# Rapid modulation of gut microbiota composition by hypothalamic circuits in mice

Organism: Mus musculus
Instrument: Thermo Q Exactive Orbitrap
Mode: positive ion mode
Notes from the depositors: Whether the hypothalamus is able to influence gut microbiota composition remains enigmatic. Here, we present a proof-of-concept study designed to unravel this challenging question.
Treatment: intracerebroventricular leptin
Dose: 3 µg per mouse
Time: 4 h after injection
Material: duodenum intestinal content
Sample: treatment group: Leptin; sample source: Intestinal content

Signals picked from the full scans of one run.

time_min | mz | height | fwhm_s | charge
9.14 | 134.0351 | 5.1e5 | 10 | -
9.14 | 147.0764 | 4.9e5 | 13 | -
9.14 | 102.0549 | 4.3e5 | 16 | -
9.14 | 151.0552 | 3.1e5 | 10 | -
9.14 | 130.0498 | 2.3e5 | 16 | -
9.14 | 173.1001 | 2.1e5 | 19 | -
9.14 | 575.3199 | 1.9e5 | 16 | -
9.14 | 700.3365 | 1.9e5 | 13 | -
9.14 | 100.0392 | 4.8e4 | 52 | -
9.14 | 145.0970 | 4.7e4 | 19 | -
9.14 | 396.2119 | 4.7e4 | 26 | -
9.19 | 468.3081 | 8.9e5 | 10 | -
9.19 | 64.0160 | 8.4e5 | 36 | -
9.19 | 150.0517 | 6.1e5 | 13 | -
9.19 | 120.0974 | 4.9e5 | 10 | -
9.19 | 60.0446 | 4.2e5 | 13 | -
9.19 | 128.1069 | 2.9e5 | 13 | -
9.19 | 120.1056 | 2.8e5 | 16 | -
9.19 | 187.1077 | 2.4e5 | 13 | -
9.19 | 121.0991 | 2.3e5 | 13 | -
9.19 | 168.0653 | 1.8e5 | 10 | -
9.19 | 250.1282 | 1.8e5 | 26 | -
9.19 | 130.0611 | 1.7e5 | 10 | -
9.19 | 138.0677 | 1.4e5 | 29 | -
9.19 | 447.2807 | 1.2e5 | 26 | -
9.19 | 70.0649 | 9.3e4 | 46 | -
9.19 | 486.2915 | 8.7e4 | 39 | -
9.19 | 132.0655 | 7.7e4 | 59 | -
9.19 | 166.0723 | 7.6e4 | 33 | -
9.19 | 125.0708 | 7.6e4 | 26 | -
9.19 | 232.1177 | 6.4e4 | 19 | -
9.19 | 152.1070 | 4.1e4 | 33 | -
9.24 | 179.0404 | 1.0e6 | 13 | -
9.24 | 177.0433 | 9.8e5 | 13 | -
9.24 | 120.0656 | 4.2e5 | 16 | -
9.24 | 338.0495 | 3.5e5 | 13 | -
9.24 | 88.0635 | 2.5e5 | 13 | -
9.24 | 81.0470 | 2.0e5 | 42 | -
9.24 | 71.0371 | 1.9e5 | 13 | -
9.24 | 599.3392 | 1.9e5 | 13 | -
9.24 | 512.3342 | 1.8e5 | 13 | -
9.24 | 502.2871 | 1.1e5 | 16 | -
9.24 | 96.0574 | 6.9e4 | 55 | -
9.30 | 133.1054 | 1.5e6 | 23 | -
9.30 | 713.0661 | 9.8e5 | 10 | -
9.30 | 711.0692 | 8.2e5 | 13 | -
9.30 | 176.1643 | 7.9e5 | 10 | -
9.30 | 161.0920 | 7.7e5 | 10 | -
9.30 | 715.0634 | 7.7e5 | 10 | -
9.30 | 144.0654 | 3.2e5 | 13 | -
9.30 | 181.0375 | 3.2e5 | 16 | -
9.30 | 340.0467 | 3.1e5 | 13 | -
9.30 | 132.0970 | 1.8e5 | 13 | -
9.30 | 336.0526 | 1.7e5 | 13 | -
9.30 | 285.0466 | 1.7e5 | 13 | -
9.30 | 300.2013 | 1.1e5 | 68 | -
9.30 | 417.2336 | 9.7e4 | 36 | -
9.35 | 281.1490 | 5.0e5 | 13 | -
9.35 | 74.0600 | 4.1e5 | 52 | -
9.35 | 419.2500 | 1.1e5 | 23 | -
9.41 | 318.2018 | 9.3e5 | 10 | -
9.41 | 167.0484 | 9.1e5 | 10 | -
9.41 | 217.1545 | 6.4e5 | 16 | -
9.41 | 297.1440 | 5.7e5 | 20 | 1
9.41 | 477.2814 | 4.4e5 | 13 | -
9.41 | 318.1477 | 3.5e5 | 13 | -
9.41 | 383.2283 | 2.8e5 | 29 | -
9.41 | 115.0865 | 2.6e5 | 13 | -
9.41 | 344.1634 | 2.4e5 | 13 | -
9.41 | 470.3333 | 2.2e5 | 16 | -
9.41 | 336.1579 | 2.0e5 | 16 | -
9.41 | 363.1690 | 1.9e5 | 13 | -
9.41 | 130.1087 | 1.7e5 | 39 | -
9.41 | 371.2282 | 1.4e5 | 52 | -
9.41 | 513.3023 | 8.6e4 | 13 | -
9.41 | 124.0228 | 6.9e4 | 42 | -
9.41 | 211.0744 | 6.7e4 | 13 | -
9.41 | 717.3335 | 6.5e4 | 16 | -
9.41 | 188.0915 | 6.3e4 | 13 | -
9.41 | 421.2101 | 6.2e4 | 16 | -
9.46 | 123.0552 | 1.6e6 | 49 | -
9.46 | 375.2232 | 1.5e6 | 13 | 1
9.46 | 74.0964 | 1.0e6 | 49 | 1
9.46 | 271.1396 | 8.1e5 | 13 | -
9.46 | 128.0817 | 4.9e5 | 10 | -
9.46 | 446.2604 | 4.6e5 | 20 | 1
9.46 | 111.0553 | 4.4e5 | 36 | -
9.46 | 164.1280 | 4.0e5 | 13 | -
9.46 | 87.0440 | 2.3e5 | 13 | -
9.46 | 442.2651 | 1.4e5 | 16 | -
9.46 | 256.1758 | 1.2e5 | 10 | -
9.46 | 317.1897 | 1.2e5 | 26 | -
9.46 | 174.1124 | 1.1e5 | 30 | -
9.46 | 521.5116 | 9.9e4 | 65 | -
9.46 | 126.0341 | 9.7e4 | 42 | -
9.46 | 579.3498 | 9.6e4 | 16 | -
9.46 | 358.1967 | 8.8e4 | 33 | -
9.46 | 180.1017 | 8.3e4 | 36 | -
9.46 | 488.2705 | 6.0e4 | 20 | -
9.46 | 179.0484 | 5.8e4 | 42 | -
9.46 | 130.1226 | 5.7e4 | 16 | -
9.46 | 270.1332 | 5.5e4 | 20 | -
9.46 | 96.0443 | 5.2e4 | 29 | -
9.52 | 397.2440 | 7.7e5 | 20 | 1
9.52 | 332.1809 | 4.7e5 | 33 | 1
9.52 | 377.1840 | 2.7e5 | 13 | -
9.52 | 129.0658 | 2.4e5 | 49 | -
9.52 | 322.1424 | 1.8e5 | 13 | -
9.52 | 456.3167 | 1.6e5 | 13 | -
9.52 | 391.1983 | 1.5e5 | 20 | -
9.52 | 461.2597 | 1.4e5 | 29 | -
9.52 | 127.0865 | 7.5e4 | 52 | -
9.57 | 147.0763 | 1.4e6 | 13 | -
9.57 | 423.2595 | 1.2e6 | 23 | 1
9.57 | 295.1283 | 1.1e6 | 13 | -
9.57 | 118.1201 | 9.2e5 | 10 | -
9.57 | 215.1388 | 8.2e5 | 26 | 1
9.57 | 145.1334 | 7.6e5 | 13 | -
9.57 | 143.1179 | 6.8e5 | 20 | -
9.57 | 286.1756 | 4.3e5 | 49 | 1
9.57 | 421.2440 | 3.8e5 | 10 | -
9.57 | 460.2758 | 2.4e5 | 26 | -
9.57 | 330.2017 | 2.4e5 | 23 | -
9.57 | 447.2234 | 2.3e5 | 23 | -
9.57 | 456.2801 | 2.2e5 | 20 | -
9.57 | 543.3132 | 1.7e5 | 13 | -
9.57 | 126.0913 | 1.3e5 | 20 | -
9.57 | 294.1542 | 1.0e5 | 23 | -
9.57 | 277.1180 | 9.0e4 | 23 | -
9.57 | 499.2869 | 8.6e4 | 16 | -
9.57 | 155.1178 | 7.6e4 | 49 | -
9.57 | 115.0632 | 6.4e4 | 42 | -
9.57 | 102.1277 | 6.0e4 | 46 | -
9.57 | 110.0599 | 5.6e4 | 46 | -
9.63 | 136.0426 | 1.0e6 | 13 | -
9.63 | 247.1285 | 1.0e6 | 16 | -
9.63 | 387.2232 | 8.8e5 | 20 | 1
9.63 | 290.1526 | 6.4e5 | 16 | -
9.63 | 159.1127 | 6.3e5 | 13 | -
9.63 | 357.2127 | 6.3e5 | 20 | 1
9.63 | 380.2286 | 6.1e5 | 13 | -
9.63 | 405.2337 | 5.8e5 | 13 | -
9.63 | 123.1026 | 5.0e5 | 10 | -
9.63 | 292.1320 | 4.0e5 | 26 | -
9.63 | 350.1706 | 3.6e5 | 23 | -
9.63 | 403.2181 | 3.2e5 | 13 | -
9.63 | 110.0201 | 3.0e5 | 58 | -
9.63 | 430.2654 | 2.8e5 | 23 | -
9.63 | 318.1653 | 2.8e5 | 13 | -
9.63 | 376.1860 | 2.7e5 | 26 | -
9.63 | 416.2497 | 2.6e5 | 23 | -
9.63 | 472.3130 | 2.1e5 | 10 | -
9.63 | 382.1964 | 2.1e5 | 20 | -
9.63 | 96.0807 | 2.1e5 | 13 | -
9.63 | 346.1966 | 1.8e5 | 16 | -
9.63 | 396.2231 | 1.8e5 | 10 | -
9.63 | 783.5714 | 1.6e5 | 16 | 1
9.63 | 201.1231 | 1.6e5 | 29 | -
9.63 | 143.0813 | 1.5e5 | 33 | -
9.63 | 431.2492 | 1.4e5 | 20 | -
9.63 | 423.2223 | 1.4e5 | 10 | -
9.63 | 442.3018 | 1.1e5 | 20 | -
9.63 | 476.3056 | 1.0e5 | 26 | -
9.63 | 173.0920 | 9.9e4 | 59 | -
9.63 | 224.0114 | 9.4e4 | 33 | -
9.63 | 212.1490 | 9.2e4 | 29 | -
9.63 | 486.3272 | 9.1e4 | 23 | -
9.63 | 179.0636 | 8.5e4 | 62 | -
9.63 | 110.0544 | 8.1e4 | 36 | -
9.63 | 527.3179 | 8.0e4 | 26 | -
9.63 | 447.2441 | 7.7e4 | 33 | -
9.63 | 81.0645 | 6.2e4 | 46 | -
9.63 | 378.1670 | 4.9e4 | 26 | -
9.68 | 359.2283 | 6.5e5 | 16 | 1
9.68 | 77.0790 | 6.3e5 | 13 | -
9.68 | 118.0507 | 4.2e5 | 13 | -
9.68 | 520.2761 | 1.4e5 | 23 | -
9.68 | 131.1623 | 8.8e4 | 75 | -
9.68 | 441.2159 | 6.3e4 | 20 | -
9.68 | 188.1280 | 6.3e4 | 33 | -
9.68 | 306.2787 | 6.2e4 | 59 | -
9.68 | 409.2074 | 5.2e4 | 23 | -
9.73 | 184.0637 | 1.4e6 | 10 | -
9.73 | 613.2819 | 1.1e6 | 13 | -
9.73 | 316.1862 | 1.1e6 | 30 | -
9.73 | 304.1862 | 6.0e5 | 23 | 1
9.73 | 399.2708 | 5.0e5 | 13 | -
9.73 | 243.1336 | 3.4e5 | 20 | -
9.73 | 545.3109 | 3.2e5 | 10 | -
9.73 | 242.1496 | 2.7e5 | 16 | -
9.73 | 472.2760 | 2.4e5 | 20 | -
9.73 | 332.1698 | 2.1e5 | 13 | -
9.73 | 187.1076 | 2.0e5 | 23 | -
9.73 | 83.0643 | 1.8e5 | 20 | -
9.73 | 401.2388 | 1.7e5 | 33 | -
9.73 | 415.2656 | 1.7e5 | 16 | -
9.73 | 173.1284 | 1.5e5 | 13 | -
9.73 | 141.1022 | 1.3e5 | 29 | -
9.73 | 338.1703 | 1.0e5 | 26 | -
9.73 | 490.2864 | 8.7e4 | 26 | -
9.73 | 151.0965 | 8.1e4 | 36 | -
9.73 | 492.2450 | 7.5e4 | 16 | -
9.73 | 100.1120 | 7.1e4 | 29 | -
9.73 | 168.0766 | 7.0e4 | 36 | -
9.73 | 140.0818 | 6.3e4 | 13 | -
9.73 | 220.1301 | 6.1e4 | 26 | -
9.73 | 89.0708 | 6.0e4 | 26 | -
9.79 | 141.0658 | 1.5e6 | 19 | 1
9.79 | 116.0818 | 1.5e6 | 13 | -
9.79 | 182.9850 | 7.0e5 | 58 | -
9.79 | 488.2501 | 5.4e5 | 23 | 1
9.79 | 194.1174 | 4.9e5 | 16 | -
9.79 | 148.0603 | 4.6e5 | 13 | -
9.79 | 272.1600 | 4.5e5 | 16 | -
9.79 | 343.1971 | 4.2e5 | 16 | -
9.79 | 88.0392 | 3.3e5 | 84 | -
9.79 | 409.2439 | 3.1e5 | 26 | -
9.79 | 371.2645 | 2.8e5 | 19 | -
9.79 | 334.1965 | 2.6e5 | 20 | -
9.79 | 401.2752 | 2.5e5 | 13 | -
9.79 | 389.1817 | 2.5e5 | 13 | -
9.79 | 142.1225 | 2.2e5 | 49 | -
9.79 | 139.0501 | 1.9e5 | 33 | -
9.79 | 474.2913 | 7.6e4 | 65 | -
9.79 | 282.2788 | 6.7e4 | 39 | -
9.79 | 139.0865 | 6.0e4 | 59 | -
9.79 | 84.0443 | 5.0e4 | 55 | -
9.84 | 203.1389 | 1.6e6 | 13 | -
9.84 | 294.1444 | 1.4e6 | 10 | -
9.84 | 290.1705 | 1.3e6 | 23 | 1
9.84 | 146.0811 | 7.4e5 | 13 | -
9.84 | 177.0869 | 5.1e5 | 13 | -
9.84 | 83.0634 | 4.6e5 | 16 | -
9.84 | 413.2390 | 2.0e5 | 16 | -
9.84 | 423.2343 | 1.6e5 | 16 | -
9.84 | 555.3127 | 1.0e5 | 20 | -
9.84 | 389.2022 | 1.0e5 | 29 | -
9.84 | 136.0868 | 8.6e4 | 13 | -
9.84 | 142.1105 | 6.9e4 | 46 | -
9.84 | 476.2706 | 6.5e4 | 20 | -
9.90 | 245.1605 | 1.3e6 | 13 | -
9.90 | 191.1048 | 1.2e6 | 10 | -
9.90 | 331.1971 | 5.7e5 | 26 | 1
9.90 | 79.9897 | 3.5e5 | 45 | -
9.90 | 272.1965 | 3.4e5 | 16 | -
9.90 | 501.3037 | 1.6e5 | 33 | -
9.90 | 108.0574 | 1.2e5 | 65 | -
9.90 | 344.1814 | 8.7e4 | 29 | -
9.95 | 118.0653 | 5.4e5 | 16 | -
9.95 | 324.1549 | 5.0e5 | 22 | -
10.00 | 86.0963 | 1.4e6 | 29 | -
10.00 | 118.0783 | 1.2e6 | 19 | -
10.00 | 74.0964 | 9.8e5 | 16 | -
10.00 | 148.0426 | 5.1e5 | 38 | -
10.00 | 388.2178 | 1.7e5 | 19 | -
10.00 | 251.1055 | 1.5e5 | 35 | -
10.00 | 324.2891 | 1.5e5 | 29 | -
10.00 | 197.0008 | 1.3e5 | 55 | -
10.00 | 569.3286 | 8.4e4 | 19 | -
10.06 | 253.1177 | 1.1e6 | 13 | -
10.06 | 282.1190 | 7.9e5 | 16 | -
10.06 | 231.1449 | 6.9e5 | 13 | -
10.06 | 156.0420 | 5.5e5 | 13 | -
10.06 | 406.1636 | 4.6e5 | 13 | -
10.06 | 176.1392 | 3.7e5 | 13 | -
10.06 | 361.2075 | 2.8e5 | 38 | -
10.06 | 376.3204 | 2.5e5 | 44 | -
10.06 | 192.1018 | 2.3e5 | 22 | -
10.06 | 73.0881 | 1.6e5 | 13 | -
10.06 | 304.1317 | 1.4e5 | 19 | -
10.11 | 145.1082 | 1.3e6 | 16 | -
10.11 | 216.0977 | 4.7e5 | 13 | -
10.11 | 118.0989 | 3.5e5 | 19 | -
10.11 | 126.0661 | 2.3e5 | 29 | -
10.11 | 362.1919 | 1.8e5 | 19 | -
10.11 | 354.3360 | 1.3e5 | 76 | -
10.11 | 93.0447 | 1.2e5 | 86 | -
10.16 | 117.0676 | 1.6e6 | 9 | -
10.16 | 317.1814 | 1.3e6 | 16 | -
10.16 | 116.0660 | 1.2e6 | 13 | -
10.16 | 177.1343 | 9.9e5 | 9 | -
10.16 | 152.0704 | 7.2e5 | 25 | -
10.16 | 116.1065 | 6.5e5 | 45 | -
10.16 | 67.0418 | 5.9e5 | 65 | -
10.16 | 302.1706 | 3.9e5 | 16 | -
10.16 | 280.1286 | 3.7e5 | 9 | -
10.16 | 120.0556 | 2.9e5 | 151 | -
10.16 | 417.2335 | 1.6e5 | 16 | -
10.16 | 432.2448 | 1.6e5 | 35 | -
10.16 | 152.0648 | 1.5e5 | 64 | -
10.16 | 225.0979 | 1.2e5 | 54 | -
10.21 | 60.0559 | 1.3e6 | 13 | -
10.21 | 245.1605 | 1.1e6 | 16 | -
10.21 | 161.0919 | 8.0e5 | 13 | -
10.21 | 320.1810 | 4.3e5 | 22 | -
10.21 | 347.1920 | 2.8e5 | 19 | -
10.21 | 402.2340 | 2.7e5 | 25 | -
10.21 | 108.0575 | 1.6e5 | 292 | -
10.21 | 67.0292 | 1.4e5 | 93 | -
10.21 | 357.2128 | 1.1e5 | 32 | -
10.21 | 354.1651 | 9.3e4 | 13 | -
10.21 | 173.0920 | 8.2e4 | 16 | -
10.27 | 115.0867 | 1.5e6 | 10 | -
10.27 | 76.0757 | 1.2e6 | 13 | -
10.27 | 246.1445 | 1.1e6 | 13 | -
10.27 | 407.1590 | 5.6e5 | 13 | -
10.27 | 117.0679 | 4.5e5 | 13 | -
10.27 | 117.1023 | 1.9e5 | 10 | -
10.27 | 132.0653 | 1.8e5 | 13 | -
10.27 | 517.2980 | 1.4e5 | 25 | -
10.32 | 247.1285 | 5.5e5 | 13 | -
10.32 | 387.2595 | 3.6e5 | 16 | -
10.32 | 171.1491 | 2.2e5 | 80 | -
10.32 | 440.3365 | 1.5e5 | 76 | -
10.32 | 136.0870 | 1.4e5 | 13 | -
10.32 | 92.0368 | 7.5e4 | 57 | -
10.32 | 291.1741 | 7.2e4 | 13 | -
10.32 | 80.0369 | 6.8e4 | 16 | -
10.37 | 128.0705 | 1.0e6 | 13 | -
10.37 | 79.0291 | 8.3e5 | 296 | -
10.37 | 108.0682 | 6.7e5 | 196 | -
10.37 | 94.0525 | 6.4e5 | 424 | -
10.37 | 334.1392 | 6.1e5 | 16 | -
10.37 | 196.0967 | 6.1e5 | 16 | -
10.37 | 165.0770 | 6.0e5 | 241 | -
10.37 | 274.0222 | 3.7e5 | 16 | -
10.37 | 318.1654 | 3.4e5 | 16 | -
10.37 | 454.2655 | 2.8e5 | 19 | -
10.37 | 373.2073 | 2.1e5 | 19 | -
10.37 | 104.0422 | 1.9e5 | 13 | -
10.37 | 316.1859 | 1.8e5 | 16 | -
10.37 | 190.1071 | 1.4e5 | 13 | -
10.37 | 400.2180 | 1.3e5 | 13 | -
10.37 | 106.0524 | 1.3e5 | 29 | -
10.43 | 116.1069 | 1.4e6 | 22 | -
10.43 | 134.0811 | 1.3e6 | 22 | -
10.43 | 130.1590 | 1.2e6 | 379 | 1
10.43 | 96.0443 | 7.9e5 | 19 | -
10.43 | 88.0756 | 6.3e5 | 35 | -
10.43 | 106.0862 | 6.1e5 | 10 | -
10.43 | 172.1329 | 5.4e5 | 13 | -
10.43 | 132.1063 | 4.7e5 | 16 | -
10.43 | 142.1227 | 3.4e5 | 48 | -
10.43 | 213.1232 | 3.3e5 | 22 | -
10.43 | 66.0340 | 3.3e5 | 427 | -
10.43 | 92.1102 | 2.6e5 | 19 | -
10.43 | 82.0417 | 2.2e5 | 103 | -
10.43 | 154.0861 | 2.0e5 | 22 | -
10.43 | 195.1224 | 1.8e5 | 25 | -
10.43 | 142.0860 | 1.6e5 | 29 | -
10.43 | 306.2788 | 1.6e5 | 35 | -
10.43 | 129.1021 | 1.5e5 | 51 | -
10.43 | 428.2856 | 1.3e5 | 29 | -
10.43 | 98.0964 | 1.3e5 | 45 | -
10.43 | 98.0600 | 1.1e5 | 22 | -
10.43 | 282.2787 | 8.6e4 | 19 | -
10.43 | 343.1972 | 8.4e4 | 22 | -
10.43 | 111.0441 | 6.8e4 | 19 | -
10.48 | 267.1335 | 1.5e6 | 16 | -
10.48 | 368.0940 | 1.4e6 | 10 | -
10.48 | 178.0865 | 4.5e5 | 13 | -
10.48 | 357.2490 | 3.9e5 | 19 | -
10.48 | 186.1487 | 2.9e5 | 25 | -
10.48 | 210.1123 | 1.7e5 | 48 | -
10.48 | 100.1117 | 1.5e5 | 19 | -
10.48 | 123.0854 | 1.0e5 | 54 | -
10.48 | 430.2287 | 8.8e4 | 25 | -
10.53 | 103.0389 | 1.3e6 | 16 | -
10.53 | 84.0807 | 9.3e5 | 19 | -
10.53 | 184.0940 | 6.4e5 | 13 | -
10.53 | 207.0799 | 4.5e5 | 10 | -
10.53 | 219.0798 | 4.4e5 | 10 | -
10.53 | 144.0653 | 4.0e5 | 19 | -
10.53 | 132.0959 | 3.0e5 | 54 | -
10.53 | 83.0809 | 2.3e5 | 22 | -
10.53 | 85.0274 | 1.9e5 | 13 | -
10.53 | 348.1756 | 1.5e5 | 32 | -
10.53 | 81.0646 | 6.3e4 | 22 | -
10.58 | 62.0602 | 1.7e6 | 16 | -
10.58 | 162.1662 | 1.5e6 | 19 | -
10.58 | 162.1236 | 1.5e6 | 16 | -
10.58 | 162.0993 | 1.0e6 | 13 | -
10.58 | 219.1337 | 1.0e6 | 13 | -
10.58 | 81.9876 | 1.0e6 | 13 | -
10.58 | 84.0574 | 7.6e5 | 449 | -
10.58 | 146.0813 | 7.5e5 | 13 | -
10.58 | 260.1601 | 7.4e5 | 16 | -
10.58 | 310.1757 | 4.1e5 | 16 | -
10.58 | 276.1549 | 3.8e5 | 22 | -
10.58 | 117.1023 | 3.6e5 | 19 | -
10.58 | 79.0416 | 2.2e5 | 138 | -
10.58 | 323.2172 | 2.1e5 | 16 | -
10.58 | 88.1120 | 1.7e5 | 48 | -
10.58 | 329.3240 | 1.6e5 | 48 | -
10.58 | 329.1814 | 1.5e5 | 19 | -
10.58 | 375.1872 | 9.6e4 | 19 | -
10.58 | 81.0642 | 7.6e4 | 142 | -
10.64 | 303.1659 | 9.4e5 | 22 | -
10.64 | 156.0422 | 5.4e5 | 16 | -
10.64 | 279.1003 | 3.7e5 | 9 | -
